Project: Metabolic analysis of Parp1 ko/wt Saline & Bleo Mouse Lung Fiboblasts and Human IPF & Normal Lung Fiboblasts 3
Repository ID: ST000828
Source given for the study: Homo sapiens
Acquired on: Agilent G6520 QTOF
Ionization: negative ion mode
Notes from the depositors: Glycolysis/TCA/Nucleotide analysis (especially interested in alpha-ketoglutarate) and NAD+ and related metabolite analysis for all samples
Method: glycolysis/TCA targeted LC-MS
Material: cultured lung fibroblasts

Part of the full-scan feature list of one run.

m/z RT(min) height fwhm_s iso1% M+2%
309.174 27.13 7.3e2 10 - -
293.177 27.17 1.7e3 157 20 -
661.367 27.18 7.8e2 32 - -
227.201 27.20 1.3e3 28 - -
271.156 27.20 8.0e2 17 - -
209.066 27.20 7.5e2 37 - -
351.221 27.20 7.5e2 21 - -
648.462 27.22 1.0e3 7 - -
325.016 27.22 7.2e2 15 - -
313.165 27.25 7.5e2 10 - -
312.173 27.27 1.6e3 12 - -
470.255 27.27 1.1e3 47 - -
248.045 27.28 9.7e2 4 - -
156.990 27.28 7.3e2 27 - -
345.087 27.30 7.5e2 30 - -
249.033 27.32 3.1e3 31 - -
257.821 27.32 7.3e2 10 - -
235.180 27.35 2.3e3 126 - -
285.099 27.37 2.0e3 39 23 -
263.054 27.37 1.2e3 39 - -
960.001 27.42 1.8e3 29 - -
286.911 27.42 1.6e3 65 - -
208.071 27.42 1.5e3 34 - -
960.526 27.42 9.1e2 31 36 -
1034.990 27.43 1.0e3 28 - -
675.490 27.43 1.0e3 46 - -
299.007 27.45 8.7e2 7 - -
171.100 27.45 8.5e2 42 - -
261.056 27.47 2.4e3 92 - -
115.077 27.47 9.3e2 16 - -
702.514 27.48 9.2e2 10 - -
192.958 27.48 7.4e2 7 - -
671.463 27.50 2.2e3 78 - -
619.432 27.50 1.0e3 50 48 -
171.138 27.50 9.9e2 11 - -
433.297 27.50 7.5e2 19 - -
129.091 27.50 7.4e2 54 - -
723.495 27.52 3.4e3 57 - -
674.483 27.52 2.0e3 44 - -
719.464 27.52 1.4e3 54 - -
177.037 27.52 7.8e2 16 - -
696.468 27.53 1.0e3 44 - -
281.247 27.53 9.5e2 30 - -
271.155 27.53 9.0e2 16 - -
699.494 27.55 2.1e3 40 47 -
261.054 27.57 2.3e3 8 - -
959.519 27.57 1.4e3 23 - -
253.215 27.57 1.2e3 10 - -
725.500 27.58 1.2e3 10 - -
132.935 27.60 9.1e2 30 - -
192.955 27.60 8.2e2 47 - -
788.542 27.62 1.9e3 60 - -
695.464 27.62 1.9e3 70 - -
721.481 27.62 1.7e3 62 - -
697.475 27.63 1.3e3 40 - -
701.510 27.65 2.0e3 51 - -
112.985 27.65 7.3e2 46 - -
751.511 27.67 8.2e2 12 - -
217.004 27.68 2.9e3 8 - -
724.496 27.70 1.8e3 73 - -
725.507 27.70 1.4e3 42 40 -
255.820 27.70 9.4e2 29 - -
702.511 27.70 7.9e2 22 - -
155.948 27.70 7.7e2 12 - -
746.506 27.70 7.7e2 44 - -
646.451 27.72 2.2e3 67 - -
747.501 27.72 1.2e3 27 - -
171.136 27.72 1.1e3 53 - -
171.101 27.72 1.1e3 16 - -
672.468 27.73 1.1e3 52 - -
325.021 27.75 9.2e2 9 - -
116.972 27.77 1.3e3 17 - -
984.002 27.78 1.6e3 17 - -
423.090 27.80 9.5e2 102 - -
487.284 27.80 8.5e2 31 - -
1005.962 27.80 8.3e2 14 - -
174.990 27.80 8.3e2 9 - -
885.547 27.82 8.5e2 32 - -
121.031 27.82 8.3e2 36 - -
810.532 27.83 8.6e2 11 - -
700.502 27.85 9.2e2 23 - -
325.183 27.85 7.4e2 22 - -
248.044 27.87 1.3e3 28 - -
309.174 27.87 9.2e2 44 - -
789.547 27.88 1.1e3 54 - -
325.016 27.88 9.5e2 19 - -
769.531 27.92 8.3e2 48 - -
722.502 27.93 1.2e3 49 - -
748.519 27.93 8.9e2 41 - -
790.550 27.93 8.8e2 48 75 -
766.531 27.97 1.0e3 39 - -
816.573 27.97 9.2e2 53 - -
227.201 28.00 1.2e3 40 - -
274.050 28.00 1.1e3 26 - -
793.572 28.00 7.9e2 45 - -
807.988 28.02 2.1e3 38 - -
581.957 28.02 2.0e3 8 - -
983.997 28.02 2.0e3 13 - -
1176.233 28.02 1.6e3 32 - -
305.022 28.02 1.2e3 9 - -
